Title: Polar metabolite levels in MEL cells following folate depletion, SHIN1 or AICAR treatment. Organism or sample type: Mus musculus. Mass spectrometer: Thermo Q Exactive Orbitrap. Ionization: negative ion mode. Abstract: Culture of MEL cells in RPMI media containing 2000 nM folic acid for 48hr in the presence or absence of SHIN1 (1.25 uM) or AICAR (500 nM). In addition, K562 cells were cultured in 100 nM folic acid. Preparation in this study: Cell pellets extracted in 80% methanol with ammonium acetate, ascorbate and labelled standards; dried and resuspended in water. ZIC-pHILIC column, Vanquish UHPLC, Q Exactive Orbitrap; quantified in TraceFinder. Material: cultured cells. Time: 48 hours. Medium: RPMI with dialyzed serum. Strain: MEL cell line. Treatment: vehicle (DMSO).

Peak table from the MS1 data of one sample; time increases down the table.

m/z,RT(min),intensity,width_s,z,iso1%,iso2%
242.030,7.37,1.6e5,16,-,-,-
374.072,7.37,1.6e5,16,-,-,-
174.004,7.37,1.1e5,9,-,-,-
289.067,7.37,1.0e5,18,-,-,-
100.988,7.37,7.8e4,21,-,-,-
275.021,7.40,1.0e6,9,-,-,-
329.062,7.40,8.7e5,14,1,17,-
387.037,7.40,7.3e5,14,-,-,-
289.020,7.40,7.2e5,25,-,-,-
367.051,7.40,6.8e5,14,-,-,-
231.014,7.40,6.6e5,16,-,-,-
116.035,7.40,5.3e5,14,-,-,-
303.035,7.40,5.0e5,11,-,-,-
423.058,7.40,4.9e5,11,-,-,-
333.026,7.40,4.7e5,11,-,-,-
71.014,7.40,4.3e5,16,-,-,-
160.025,7.40,3.6e5,21,-,-,-
374.041,7.40,3.6e5,9,-,-,-
88.988,7.40,2.7e5,23,-,-,-
319.011,7.40,2.2e5,9,-,-,-
258.025,7.40,2.2e5,16,-,-,-
274.025,7.40,2.1e5,9,-,-,-
98.025,7.40,1.8e5,27,-,-,-
360.025,7.40,1.7e5,9,-,-,-
204.051,7.40,1.6e5,14,-,-,-
244.046,7.40,1.4e5,23,-,-,-
281.051,7.40,1.4e5,9,-,-,-
307.030,7.40,1.3e5,11,-,-,-
305.015,7.40,1.2e5,9,-,-,-
137.104,7.40,1.0e5,16,-,-,-
170.046,7.40,9.1e4,18,-,-,-
429.079,7.40,9.0e4,16,-,-,-
314.051,7.40,8.5e4,11,-,-,-
504.079,7.42,1.4e5,8,1,11,5
361.022,7.44,7.3e5,9,-,-,-
85.029,7.44,5.7e5,18,-,-,-
388.052,7.44,4.7e5,11,-,-,-
363.037,7.44,3.9e5,11,-,-,-
348.026,7.44,3.7e5,9,-,-,-
198.001,7.44,2.7e5,11,-,-,-
368.046,7.44,2.6e5,11,-,-,-
217.016,7.44,2.3e5,11,-,-,-
331.011,7.44,2.2e5,9,-,-,-
188.020,7.44,2.1e5,21,-,-,-
326.036,7.44,2.0e5,9,-,-,-
123.902,7.44,1.7e5,18,-,-,-
256.993,7.44,1.4e5,11,-,-,-
327.046,7.44,1.3e5,11,-,-,-
86.025,7.44,1.0e5,16,-,-,-
88.040,7.44,9.2e4,21,-,-,-
390.036,7.48,9.7e5,9,-,-,-
345.027,7.48,5.6e5,11,-,-,-
99.020,7.48,4.6e5,14,-,-,-
294.993,7.48,4.5e5,11,-,-,-
335.042,7.48,4.4e5,11,-,-,-
405.048,7.48,3.8e5,9,-,-,-
372.971,7.48,3.4e5,9,-,-,-
141.030,7.48,3.1e5,21,-,-,-
406.043,7.48,2.6e5,21,-,-,-
237.124,7.48,2.3e5,21,-,-,-
379.032,7.48,2.1e5,9,-,-,-
382.062,7.48,1.3e5,11,-,-,-
228.051,7.48,1.1e5,9,-,-,-
135.971,7.48,1.1e5,11,-,-,-
246.061,7.48,1.1e5,9,-,-,-
131.046,7.48,1.1e5,9,-,-,-
259.093,7.52,6.2e5,14,1,12,-
277.056,7.52,3.2e5,23,-,-,-
288.072,7.52,2.9e5,16,-,-,-
397.062,7.52,2.7e5,9,-,-,-
172.958,7.52,2.6e5,14,-,-,-
447.058,7.52,2.0e5,9,-,-,-
263.021,7.52,1.9e5,14,-,-,-
305.051,7.52,1.8e5,23,-,-,-
209.030,7.52,1.5e5,18,-,-,-
144.006,7.52,1.4e5,16,-,-,-
103.999,7.52,1.3e5,18,-,-,-
201.051,7.52,9.7e4,18,-,-,-
116.959,7.52,9.6e4,11,-,-,-
100.040,7.52,8.1e4,16,-,-,-
271.057,7.52,8.1e4,9,-,-,-
304.035,7.56,7.7e5,11,-,-,-
247.045,7.56,7.5e5,14,-,-,-
285.072,7.56,4.6e5,14,-,-,-
277.037,7.56,2.8e5,9,-,-,-
215.019,7.56,2.7e5,23,-,-,-
375.074,7.56,2.7e5,9,-,-,-
215.067,7.56,2.1e5,41,-,-,-
111.020,7.56,1.8e5,14,-,-,-
185.056,7.56,1.6e5,16,-,-,-
395.047,7.56,1.4e5,9,-,-,-
234.061,7.56,1.0e5,16,-,-,-
198.040,7.56,8.6e4,9,-,-,-
288.053,7.59,7.4e5,9,1,18,-
114.019,7.59,7.3e5,18,-,-,-
189.021,7.59,7.0e5,14,-,-,-
784.153,7.59,3.5e5,14,-,-,-
287.057,7.59,2.6e5,7,-,-,-
299.040,7.59,2.2e5,11,-,-,-
259.026,7.59,2.0e5,11,-,-,-
212.075,7.59,1.9e5,11,-,-,-
317.032,7.59,1.8e5,7,-,-,-
391.571,7.59,1.8e5,14,-,-,-
364.081,7.59,1.5e5,14,-,-,-
323.043,7.59,1.0e5,9,-,-,-
144.030,7.63,6.1e5,18,-,-,-
189.090,7.63,3.4e5,14,-,-,-
269.030,7.63,1.8e5,11,-,-,-
126.019,7.63,1.4e5,23,-,-,-
219.042,7.67,8.0e5,9,-,-,-
153.019,7.67,6.5e5,14,-,-,-
171.030,7.67,3.5e5,27,-,-,-
297.046,7.67,3.5e5,18,-,-,-
219.017,7.67,3.3e5,9,-,-,-
219.049,7.67,2.1e5,18,-,-,-
105.039,7.67,1.9e5,9,-,-,-
72.993,7.71,9.6e5,14,-,-,-
211.046,7.71,8.1e5,9,-,-,-
330.979,7.71,5.2e5,21,-,-,-
333.045,7.71,4.5e5,27,-,-,-
119.035,7.71,4.3e5,14,-,-,-
101.005,7.71,1.7e5,18,-,-,-
144.999,7.71,1.6e5,14,-,-,-
91.720,7.71,1.1e5,11,-,-,-
105.026,7.75,9.0e5,11,-,-,-
187.072,7.75,3.3e5,21,-,-,-
219.046,7.75,3.2e5,9,-,-,-
204.087,7.75,3.1e5,14,-,-,-
214.035,7.75,2.5e5,18,-,-,-
164.986,7.75,2.5e5,16,-,-,-
255.035,7.75,2.2e5,21,-,-,-
219.117,7.75,1.4e5,18,-,-,-
105.047,7.78,6.7e5,16,-,-,-
318.046,7.78,6.1e5,16,-,-,-
131.015,7.78,5.2e5,21,-,-,-
216.051,7.78,3.5e5,32,-,-,-
149.045,7.78,1.9e5,7,-,-,-
251.040,7.78,1.6e5,9,-,-,-
297.009,7.82,4.0e5,23,-,-,-
291.035,7.82,3.4e5,18,-,-,-
328.078,7.82,2.6e5,18,-,-,-
193.046,7.82,2.2e5,9,-,-,-
306.035,7.82,1.3e5,14,-,-,-
156.030,7.82,1.2e5,16,-,-,-
208.993,7.86,6.3e5,11,-,-,-
240.014,7.86,5.8e5,14,-,-,-
294.082,7.86,4.0e5,16,-,-,-
388.052,7.86,3.9e5,14,1,22,-
255.062,7.86,3.5e5,14,-,-,-
346.046,7.86,3.3e5,7,-,-,-
290.032,7.86,2.2e5,9,-,-,-
403.061,7.86,1.8e5,18,-,-,-
286.970,7.86,1.6e5,16,-,-,-
421.054,7.86,1.5e5,9,-,-,-
276.072,7.86,1.2e5,14,-,-,-
179.056,7.86,1.2e5,18,-,-,-
354.093,7.86,1.2e5,16,-,-,-
116.959,7.86,1.1e5,14,-,-,-
115.040,7.86,8.5e4,9,-,-,-
142.051,7.86,8.5e4,11,-,-,-
85.029,7.90,4.7e5,27,-,-,-
304.048,7.90,4.4e5,21,1,27,-
127.040,7.90,4.3e5,14,-,-,-
425.057,7.90,3.6e5,11,-,-,-
151.996,7.90,3.4e5,21,-,-,-
259.026,7.90,2.9e5,14,-,-,-
275.021,7.90,2.4e5,18,-,-,-
263.021,7.90,2.3e5,23,-,-,-
247.026,7.90,2.3e5,23,-,-,-
215.019,7.90,2.2e5,18,-,-,-
96.977,7.90,2.1e5,23,-,-,-
113.024,7.90,1.9e5,16,-,-,-
145.050,7.90,1.8e5,14,-,-,-
229.035,7.90,1.8e5,16,-,-,-
316.048,7.90,1.7e5,14,-,-,-
337.004,7.90,1.5e5,9,-,-,-
289.019,7.90,1.4e5,18,-,-,-
141.019,7.90,1.3e5,16,-,-,-
322.058,7.90,1.3e5,18,-,-,-
406.043,7.90,1.3e5,9,-,-,-
189.051,7.90,1.2e5,21,-,-,-
393.078,7.90,1.1e5,21,-,-,-
303.052,7.90,1.0e5,14,-,-,-
375.074,7.90,9.7e4,9,-,-,-
201.004,7.90,9.6e4,21,-,-,-
349.068,7.90,9.0e4,14,-,-,-
395.047,7.90,8.6e4,9,-,-,-
177.040,7.90,8.0e4,9,-,-,-
394.043,7.90,7.9e4,9,-,-,-
379.051,7.90,7.7e4,9,-,-,-
74.994,7.90,7.3e4,11,-,-,-
200.104,7.90,7.1e4,11,-,-,-
245.030,7.94,6.5e5,14,-,-,-
272.088,7.94,5.1e5,14,-,-,-
144.006,7.94,4.4e5,14,-,-,-
221.030,7.94,4.0e5,23,-,-,-
142.014,7.94,3.7e5,27,-,-,-
259.009,7.94,3.3e5,21,-,-,-
318.027,7.94,2.9e5,14,-,-,-
332.062,7.94,2.5e5,18,-,-,-
84.009,7.94,2.4e5,30,-,-,-
278.062,7.94,2.1e5,9,-,-,-
293.175,7.94,2.1e5,55,-,-,-
189.040,7.94,1.6e5,16,-,-,-
88.023,7.94,1.4e5,9,-,-,-
159.066,7.94,9.4e4,9,-,-,-
293.068,7.94,9.3e4,16,-,-,-
304.067,7.94,9.0e4,14,-,-,-
88.040,7.94,8.2e4,11,-,-,-
134.046,7.94,7.5e4,9,-,-,-
140.035,7.94,6.7e4,16,-,-,-
100.985,7.97,5.3e5,55,-,-,-
124.988,7.97,4.9e5,16,-,-,-
146.017,7.97,3.2e5,30,-,-,-
377.072,7.97,2.6e5,14,-,-,-
234.061,7.97,2.4e5,18,-,-,-
377.053,7.97,2.3e5,14,-,-,-
288.072,7.97,2.2e5,25,-,-,-
198.041,7.97,1.9e5,18,-,-,-
103.999,7.97,1.8e5,25,-,-,-
349.057,7.97,1.6e5,18,-,-,-
317.051,7.97,1.5e5,11,-,-,-
135.971,7.97,1.4e5,14,-,-,-
86.025,7.97,1.3e5,23,-,-,-
308.062,7.97,1.3e5,11,-,-,-
274.056,7.97,1.2e5,14,-,-,-
307.030,7.97,1.1e5,14,-,-,-
301.067,7.97,9.8e4,11,-,-,-
129.030,7.97,8.2e4,11,-,-,-
124.040,7.97,7.7e4,11,-,-,-
228.999,8.01,9.1e5,18,1,12,-
264.054,8.01,5.1e5,11,-,-,-
350.054,8.01,4.7e5,21,-,-,-
375.037,8.01,3.9e5,16,-,-,-
192.023,8.01,2.1e5,18,-,-,-
287.004,8.01,1.5e5,18,-,-,-
258.061,8.01,1.4e5,23,-,-,-
363.057,8.01,1.3e5,16,-,-,-
164.056,8.01,1.3e5,21,-,-,-
350.036,8.01,1.0e5,9,-,-,-
374.041,8.01,9.7e4,14,-,-,-
168.030,8.01,9.5e4,18,-,-,-
112.988,8.01,9.2e4,14,-,-,-
100.004,8.01,9.1e4,16,-,-,-
139.015,8.01,7.6e4,11,-,-,-
228.051,8.01,6.8e4,9,-,-,-
334.058,8.05,8.2e5,14,1,15,14
348.037,8.05,7.4e5,16,-,-,-
172.998,8.05,3.3e5,7,-,-,-
331.011,8.05,3.1e5,9,-,-,-
386.017,8.05,3.0e5,9,-,-,-
301.020,8.05,2.9e5,18,-,-,-
386.034,8.05,2.6e5,9,-,-,-
263.040,8.05,2.4e5,21,-,-,-
174.988,8.05,2.2e5,14,-,-,-
333.063,8.05,1.9e5,9,-,-,-
323.061,8.05,1.9e5,21,-,-,-
217.016,8.05,1.8e5,11,-,-,-
308.079,8.05,1.8e5,9,-,-,-
323.079,8.05,1.7e5,11,-,-,-
361.058,8.05,1.7e5,9,-,-,-
381.031,8.05,1.5e5,9,-,-,-
204.051,8.05,1.5e5,18,-,-,-
272.041,8.05,1.5e5,18,-,-,-
118.014,8.05,1.2e5,16,-,-,-
317.015,8.05,1.1e5,9,-,-,-
281.248,8.05,1.1e5,21,-,-,-
139.003,8.05,9.3e4,11,-,-,-
302.051,8.05,9.0e4,18,-,-,-
286.025,8.09,8.8e5,11,-,-,-
189.004,8.09,8.5e5,14,-,-,-
293.032,8.09,7.5e5,25,-,-,-
285.072,8.09,4.5e5,9,-,-,-
361.022,8.09,4.4e5,11,-,-,-
281.050,8.09,3.9e5,14,-,-,-
209.030,8.09,3.8e5,25,-,-,-
373.022,8.09,3.4e5,14,-,-,-
289.037,8.09,3.4e5,14,-,-,-
404.053,8.09,3.1e5,14,-,-,-
372.971,8.09,2.9e5,11,-,-,-
165.019,8.09,2.7e5,50,-,-,-
170.009,8.09,2.3e5,16,-,-,-
360.025,8.09,2.2e5,7,-,-,-
372.038,8.09,2.1e5,9,-,-,-
353.036,8.09,1.8e5,11,-,-,-
292.035,8.09,1.8e5,23,-,-,-
158.993,8.09,1.6e5,16,-,-,-
278.040,8.09,1.6e5,9,-,-,-
390.048,8.09,1.4e5,16,-,-,-
110.024,8.09,1.3e5,21,-,-,-
370.062,8.09,8.4e4,11,-,-,-
164.980,8.13,9.9e5,14,-,-,-
173.015,8.13,9.3e5,16,-,-,-
808.121,8.13,8.0e5,14,-,-,-
344.030,8.13,7.2e5,9,-,-,-
218.030,8.13,7.1e5,16,-,-,-
173.019,8.13,6.3e5,14,-,-,-
388.981,8.13,5.7e5,9,-,-,-
353.053,8.13,5.3e5,16,-,-,-
158.009,8.13,4.9e5,14,-,-,-
254.697,8.13,4.6e5,14,-,-,-
111.020,8.13,4.5e5,11,-,-,-
322.046,8.13,4.3e5,16,-,-,-
346.058,8.13,4.0e5,14,-,-,-
354.015,8.13,3.6e5,9,-,-,-
250.986,8.13,3.6e5,14,-,-,-
173.070,8.13,3.6e5,11,-,-,-
172.948,8.13,3.5e5,11,-,-,-
207.014,8.13,3.4e5,16,-,-,-
162.041,8.13,3.3e5,16,-,-,-
172.001,8.13,3.1e5,18,-,-,-
130.022,8.13,3.0e5,16,-,-,-
278.087,8.13,2.6e5,14,-,-,-
238.007,8.13,2.5e5,14,-,-,-
231.014,8.13,2.4e5,14,-,-,-
212.989,8.13,2.4e5,14,-,-,-
256.991,8.13,2.3e5,11,-,-,-
372.026,8.13,2.2e5,7,-,-,-
366.049,8.13,2.1e5,11,-,-,-
116.035,8.13,1.9e5,21,-,-,-
360.057,8.13,1.9e5,14,-,-,-
315.016,8.13,1.9e5,7,-,-,-
343.011,8.13,1.8e5,11,-,-,-
243.062,8.13,1.7e5,9,-,-,-
186.988,8.13,1.7e5,9,-,-,-
230.030,8.13,1.3e5,11,-,-,-
73.029,8.13,1.2e5,9,-,-,-
295.048,8.13,1.0e5,9,-,-,-
117.019,8.16,8.9e5,25,-,-,-
171.041,8.16,6.9e5,16,-,-,-
334.046,8.16,6.9e5,11,-,-,-
399.937,8.16,6.5e5,11,-,-,-
259.093,8.16,6.2e5,11,-,-,-
130.998,8.16,5.9e5,30,-,-,-
351.037,8.16,5.5e5,11,-,-,-
100.988,8.16,4.0e5,16,-,-,-
111.008,8.16,2.8e5,30,-,-,-
345.010,8.16,2.7e5,11,-,-,-
428.980,8.16,2.6e5,14,-,-,-
276.042,8.16,2.6e5,27,-,-,-
363.037,8.16,2.4e5,14,-,-,-
179.019,8.16,2.3e5,23,-,-,-
194.991,8.16,2.1e5,9,-,-,-
315.057,8.16,2.0e5,16,-,-,-
333.027,8.16,1.8e5,11,-,-,-
245.077,8.16,1.7e5,16,-,-,-
507.008,8.16,1.6e5,11,1,51,-
141.030,8.16,1.4e5,14,-,-,-
98.025,8.16,1.3e5,23,-,-,-
166.054,8.20,8.6e5,55,-,-,-
164.038,8.20,6.4e5,11,-,-,-
345.074,8.20,5.8e5,9,-,-,-
232.046,8.20,4.0e5,14,-,-,-
118.998,8.20,2.8e5,16,-,-,-
573.954,8.20,1.9e5,9,-,-,-
331.028,8.24,9.6e5,9,-,-,-
260.041,8.24,5.3e5,9,-,-,-
88.988,8.24,4.3e5,21,-,-,-
341.018,8.24,3.7e5,7,-,-,-
327.056,8.24,3.7e5,7,-,-,-
195.051,8.24,3.4e5,9,-,-,-
486.109,8.28,8.7e5,18,-,-,-
423.075,8.28,4.6e5,7,-,-,-
299.061,8.32,8.7e5,7,-,-,-
337.088,8.32,8.7e5,7,-,-,-
346.117,8.35,7.9e5,11,-,-,-
249.025,8.51,9.7e5,14,-,-,-
217.035,8.54,7.1e5,7,-,-,-
249.042,8.58,9.7e5,39,-,-,-
196.985,8.58,8.3e5,9,-,-,-
202.972,8.62,9.4e5,11,-,-,-
383.046,8.62,8.6e5,9,-,-,-
195.810,8.62,7.8e5,9,-,-,-
371.046,8.62,7.2e5,16,-,-,-
305.015,8.62,6.4e5,14,-,-,-
127.003,8.62,6.0e5,14,-,-,-
85.029,8.62,5.0e5,14,-,-,-
83.014,8.62,1.7e5,11,-,-,-
232.046,8.66,9.1e5,11,-,-,-
345.027,8.66,9.0e5,9,-,-,-
215.032,8.66,5.9e5,11,-,-,-
160.025,8.66,5.5e5,20,-,-,-
321.027,8.66,3.9e5,16,-,-,-
217.083,8.66,3.3e5,11,-,-,-
102.019,8.66,3.1e5,20,-,-,-
304.036,8.66,3.0e5,16,-,-,-
322.046,8.70,8.8e5,16,-,-,-
352.051,8.70,3.8e5,9,-,-,-
247.045,8.70,3.7e5,11,-,-,-
367.014,8.70,3.1e5,11,-,-,-
90.028,8.70,1.3e5,23,-,-,-
285.025,8.73,1.0e6,16,-,-,-
307.030,8.73,8.9e5,18,-,-,-
305.032,8.73,8.6e5,23,-,-,-
206.030,8.73,7.0e5,14,-,-,-
239.003,8.73,5.3e5,20,-,-,-
350.054,8.73,4.2e5,11,-,-,-
143.010,8.73,4.1e5,11,-,-,-
132.868,8.73,2.1e5,14,-,-,-
293.175,8.73,2.0e5,43,-,-,-
